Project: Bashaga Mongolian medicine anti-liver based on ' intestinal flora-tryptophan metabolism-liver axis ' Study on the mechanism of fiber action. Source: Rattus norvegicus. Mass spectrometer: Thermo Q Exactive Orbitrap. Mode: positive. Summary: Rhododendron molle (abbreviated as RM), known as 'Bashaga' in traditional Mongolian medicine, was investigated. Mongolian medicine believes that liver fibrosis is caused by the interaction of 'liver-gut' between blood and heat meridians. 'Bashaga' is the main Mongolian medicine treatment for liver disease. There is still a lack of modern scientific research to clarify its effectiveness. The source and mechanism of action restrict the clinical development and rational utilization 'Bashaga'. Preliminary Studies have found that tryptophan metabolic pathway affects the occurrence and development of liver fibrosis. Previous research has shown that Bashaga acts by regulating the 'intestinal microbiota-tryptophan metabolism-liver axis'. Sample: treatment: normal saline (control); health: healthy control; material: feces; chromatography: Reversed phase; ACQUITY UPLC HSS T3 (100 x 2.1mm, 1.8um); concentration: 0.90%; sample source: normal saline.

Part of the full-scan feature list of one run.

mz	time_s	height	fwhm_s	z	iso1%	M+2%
273.2213	319	2.1e5	17	-	-	-
208.0396	319	2.0e5	28	-	-	-
137.0963	319	1.7e5	54	-	-	-
513.3197	319	1.5e5	15	-	-	-
181.9885	319	1.4e5	37	-	-	-
393.2040	319	1.4e5	15	-	-	-
259.1907	322	3.8e5	9	-	-	-
367.2464	322	3.2e5	22	-	-	-
305.2477	322	2.7e5	11	-	-	-
440.2652	322	2.4e5	9	-	-	-
185.0237	322	1.1e5	33	-	-	-
407.3276	324	1.2e6	9	-	-	-
317.2479	324	1.2e6	9	-	-	-
425.3410	324	9.2e5	11	-	-	-
177.1640	324	8.4e5	11	-	-	-
311.2216	324	4.2e5	22	-	-	-
299.2371	324	2.6e5	11	-	-	-
329.2324	324	2.1e5	26	-	-	-
651.2842	326	1.5e6	9	1	39	-
455.3160	326	1.5e6	13	1	28	-
305.1859	326	1.2e6	9	-	-	-
318.1596	326	9.6e5	6	-	-	-
658.3278	326	7.4e5	13	1	31	-
110.5223	326	7.0e5	50	-	-	-
445.3316	326	5.5e5	15	1	20	-
328.2848	326	5.3e5	13	-	-	-
923.4999	326	3.7e5	9	-	-	-
663.2835	326	3.5e5	11	-	-	-
309.2423	326	3.1e5	13	-	-	-
225.0297	326	2.6e5	132	-	-	-
338.6732	326	2.3e5	6	-	-	-
405.2639	326	2.0e5	9	-	-	-
170.9810	326	1.9e5	141	-	-	-
140.9959	326	1.7e5	108	-	-	-
156.9910	328	1.1e6	170	-	-	-
139.0181	328	8.5e5	230	-	-	-
156.1206	328	7.8e5	78	-	-	-
746.4157	328	5.9e5	15	1	49	-
751.3718	328	3.4e5	15	-	-	-
563.3393	328	3.2e5	9	-	-	-
186.2220	328	2.6e5	11	-	-	-
114.1274	328	1.2e5	13	-	-	-
472.3507	328	1.0e5	22	-	-	-
384.2383	328	9.8e4	26	-	-	-
470.2758	330	1.2e6	17	1	28	-
281.2115	330	3.8e5	6	-	-	-
411.2723	330	3.0e5	17	-	-	-
573.3172	330	2.7e5	11	-	-	-
541.3583	330	2.5e5	9	-	-	-
112.5200	330	2.3e5	11	-	-	-
263.2008	330	2.3e5	28	-	-	-
164.0671	330	2.2e5	115	-	-	-
545.3237	330	1.4e5	35	-	-	-
116.0711	330	1.3e5	24	-	-	-
112.9789	330	1.3e5	121	-	-	-
249.1488	332	1.4e5	15	-	-	-
443.2889	335	1.4e6	11	1	30	-
448.3249	335	1.4e6	9	1	31	-
466.3358	335	1.1e6	17	1	30	-
277.1801	335	7.7e5	11	-	-	-
501.3215	335	6.6e5	11	-	-	-
309.2061	335	5.2e5	11	-	-	-
262.1440	335	3.9e5	7	-	-	-
450.4058	337	1.8e6	9	1	28	-
256.1460	337	8.2e5	9	2	31	-
107.0861	337	7.3e5	13	-	-	-
475.2519	337	5.7e5	11	-	-	-
132.0810	337	4.0e5	11	-	-	-
425.2753	337	2.6e5	9	-	-	-
263.1643	337	2.5e5	13	-	-	-
483.3099	337	2.2e5	13	-	-	-
342.3006	337	1.5e5	11	-	-	-
114.0170	337	1.4e5	26	-	-	-
447.3471	337	1.2e5	26	-	-	-
163.1120	337	1.0e5	28	-	-	-
351.3374	339	1.5e6	9	1	23	-
335.2196	339	1.0e6	13	-	-	-
153.0112	339	4.6e5	264	-	-	-
399.2129	339	4.5e5	11	-	-	-
967.1088	339	4.1e5	6	1	67	-
388.3060	339	3.7e5	15	-	-	-
470.3316	339	3.2e5	13	-	-	-
333.2057	339	3.1e5	13	-	-	-
409.2567	339	2.6e5	22	-	-	-
645.0745	339	2.5e5	9	-	-	-
349.2375	339	1.2e5	13	-	-	-
125.9645	339	1.2e5	17	-	-	-
161.0964	339	1.1e5	30	-	-	-
497.3247	339	1.1e5	37	-	-	-
151.0756	339	1.1e5	26	-	-	-
284.3314	341	1.9e6	15	1	17	-
396.3112	341	1.2e6	9	-	-	-
337.2520	341	8.0e5	11	-	-	-
415.2119	341	7.7e5	9	-	-	-
184.0033	341	5.4e5	134	-	-	-
102.5361	341	4.8e5	195	-	-	-
172.1698	341	4.7e5	11	-	-	-
316.3213	341	4.6e5	9	-	-	-
301.2531	341	2.5e5	9	-	-	-
513.3196	341	2.2e5	13	-	-	-
768.1267	341	2.0e5	9	-	-	-
360.2279	341	1.4e5	32	-	-	-
136.0620	341	9.9e4	26	-	-	-
187.1267	341	9.2e4	39	-	-	-
353.2479	341	9.2e4	13	-	-	-
403.2960	343	1.8e6	9	1	22	-
572.3647	343	1.6e6	11	1	35	-
382.2439	343	1.5e6	11	1	18	-
261.2216	343	1.5e6	9	-	-	-
582.3432	343	1.2e6	7	1	34	-
122.5475	343	9.8e5	226	-	-	-
263.2372	343	7.2e5	11	1	21	-
339.2514	343	6.0e5	11	-	-	-
369.3479	343	5.6e5	9	-	-	-
281.2477	343	4.9e5	11	-	-	-
200.2282	343	4.9e5	50	-	-	-
243.2110	343	4.8e5	9	-	-	-
329.2479	343	4.0e5	7	-	-	-
642.3698	343	3.8e5	26	1	30	-
387.1996	343	3.8e5	11	-	-	-
577.3195	343	3.2e5	13	-	-	-
179.1434	343	2.9e5	9	-	-	-
272.2950	343	2.8e5	15	-	-	-
555.3375	343	2.2e5	9	-	-	-
628.3540	343	2.0e5	11	-	-	-
365.2672	343	1.8e5	19	-	-	-
130.1542	343	1.8e5	28	-	-	-
137.1327	343	1.7e5	9	-	-	-
432.3204	343	1.7e5	15	-	-	-
647.3252	343	1.6e5	20	-	-	-
379.2463	343	1.5e5	28	-	-	-
203.1433	343	1.3e5	17	-	-	-
332.3161	343	1.3e5	9	-	-	-
125.0965	343	1.3e5	15	-	-	-
153.1277	343	1.0e5	11	-	-	-
456.2811	343	1.0e5	9	-	-	-
128.0894	343	1.0e5	24	-	-	-
229.1953	343	9.4e4	13	-	-	-
299.2583	345	1.1e6	9	-	-	-
385.2377	345	7.9e5	9	-	-	-
284.2949	345	4.4e5	13	-	-	-
540.2657	345	3.9e5	9	-	-	-
307.2635	345	3.5e5	15	-	-	-
321.2583	345	1.3e5	11	-	-	-
415.2845	345	1.2e5	15	-	-	-
213.1487	345	1.1e5	9	-	-	-
158.0967	345	9.3e4	17	-	-	-
367.2999	348	7.3e5	7	-	-	-
489.2312	348	5.0e5	11	-	-	-
406.3432	348	4.8e5	9	-	-	-
231.1746	348	2.1e5	13	-	-	-
174.1491	348	1.1e5	35	-	-	-
441.3730	350	1.5e6	9	1	34	-
407.3314	350	1.1e6	11	1	31	-
423.3624	350	8.8e5	9	-	-	-
189.1641	350	7.2e5	11	-	-	-
317.2478	350	6.8e5	9	-	-	-
483.3454	350	4.8e5	11	-	-	-
203.1798	350	3.9e5	15	-	-	-
311.6987	350	3.8e5	11	-	-	-
111.5413	350	2.8e5	91	-	-	-
492.3538	350	2.7e5	13	-	-	-
207.1748	350	2.3e5	11	-	-	-
507.2705	350	1.9e5	15	-	-	-
261.1853	350	1.7e5	15	-	-	-
319.1902	350	1.6e5	13	-	-	-
299.2007	350	1.6e5	20	-	-	-
191.1795	350	1.5e5	9	-	-	-
200.2246	350	1.4e5	20	-	-	-
333.1675	352	1.4e6	9	1	19	-
441.3371	352	1.3e6	19	1	37	-
237.1124	352	8.2e5	9	-	-	-
255.1229	352	7.4e5	9	-	-	-
209.1176	352	7.0e5	9	-	-	-
369.2617	352	6.3e5	22	1	20	-
177.1640	352	6.3e5	11	-	-	-
467.2775	352	6.1e5	24	1	29	-
313.2738	352	5.6e5	19	1	28	-
110.5222	352	5.0e5	9	-	-	-
293.1749	352	5.0e5	9	-	-	-
304.3002	352	4.7e5	9	-	-	-
554.2811	352	4.0e5	22	-	-	-
411.3261	352	3.9e5	11	1	33	-
245.1539	352	3.8e5	6	-	-	-
448.3260	352	3.5e5	11	-	-	-
395.3310	352	3.2e5	19	-	-	-
429.3370	352	2.8e5	26	-	-	-
239.1433	352	2.2e5	11	-	-	-
248.1492	352	1.9e5	26	-	-	-
345.2062	352	1.8e5	11	-	-	-
326.1966	352	1.4e5	82	-	-	-
296.2952	352	1.2e5	13	-	-	-
207.1383	352	1.2e5	11	-	-	-
296.1448	352	1.0e5	26	-	-	-
375.2521	352	9.7e4	11	-	-	-
447.2731	352	8.6e4	17	-	-	-
669.4912	354	1.6e6	7	-	-	-
256.3000	354	1.3e6	11	1	18	-
466.3358	354	1.1e6	9	-	-	-
339.2685	354	1.0e6	15	1	27	-
